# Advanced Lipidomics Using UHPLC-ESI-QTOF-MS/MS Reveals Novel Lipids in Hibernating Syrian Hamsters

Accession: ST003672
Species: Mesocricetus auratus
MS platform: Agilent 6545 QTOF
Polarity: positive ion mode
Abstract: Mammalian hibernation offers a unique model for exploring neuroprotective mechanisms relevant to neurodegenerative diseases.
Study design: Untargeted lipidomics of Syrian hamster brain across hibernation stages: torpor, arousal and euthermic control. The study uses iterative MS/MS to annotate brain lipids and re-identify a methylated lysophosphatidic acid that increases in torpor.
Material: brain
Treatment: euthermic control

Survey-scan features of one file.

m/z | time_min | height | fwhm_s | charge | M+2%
228.195 | 7.10 | 7.1e2 | 47 | - | -
745.498 | 7.10 | 6.9e2 | 6 | 1 | -
126.127 | 7.10 | 6.5e2 | 20 | - | -
838.539 | 7.12 | 2.0e3 | 7 | 1 | 20
730.538 | 7.12 | 1.1e3 | 10 | 1 | -
558.424 | 7.12 | 8.7e2 | 92 | - | -
202.217 | 7.12 | 7.3e2 | 112 | - | -
211.144 | 7.12 | 6.2e2 | 23 | - | -
492.477 | 7.12 | 5.6e2 | 5 | - | -
158.999 | 7.12 | 5.6e2 | 15 | - | -
568.541 | 7.13 | 2.5e3 | 10 | 1 | -
468.489 | 7.13 | 1.8e3 | 29 | - | -
510.488 | 7.13 | 1.0e3 | 6 | - | -
762.508 | 7.13 | 5.3e2 | 8 | - | -
126.111 | 7.15 | 1.8e3 | 254 | - | -
642.594 | 7.15 | 1.5e3 | 24 | - | -
171.156 | 7.15 | 9.2e2 | 51 | - | -
885.547 | 7.15 | 7.7e2 | 11 | 1 | -
532.470 | 7.15 | 6.8e2 | 7 | - | -
497.466 | 7.15 | 5.9e2 | 39 | - | -
603.535 | 7.17 | 2.5e3 | 8 | 1 | -
814.541 | 7.17 | 6.3e2 | 30 | - | -
435.378 | 7.18 | 6.8e2 | 10 | - | -
396.308 | 7.22 | 2.8e3 | 20 | - | -
713.567 | 7.22 | 2.0e3 | 17 | - | -
421.361 | 7.22 | 6.6e2 | 23 | - | -
383.271 | 7.22 | 6.1e2 | 9 | - | -
382.281 | 7.22 | 5.3e2 | 172 | - | -
437.352 | 7.23 | 3.4e3 | 21 | - | -
761.627 | 7.23 | 1.8e3 | 5 | 1 | -
1039.523 | 7.23 | 1.2e3 | 8 | 1 | -
914.637 | 7.23 | 1.2e3 | 5 | - | -
814.607 | 7.23 | 9.6e2 | 12 | 1 | -
1111.527 | 7.23 | 5.9e2 | 4 | - | -
856.585 | 7.25 | 4.7e3 | 7 | 1 | 24
756.554 | 7.25 | 4.0e3 | 14 | 1 | 16
794.569 | 7.25 | 2.3e3 | 7 | 1 | -
881.602 | 7.25 | 1.8e3 | 8 | - | -
793.495 | 7.25 | 1.7e3 | 9 | 1 | -
840.572 | 7.25 | 1.6e3 | 6 | 1 | -
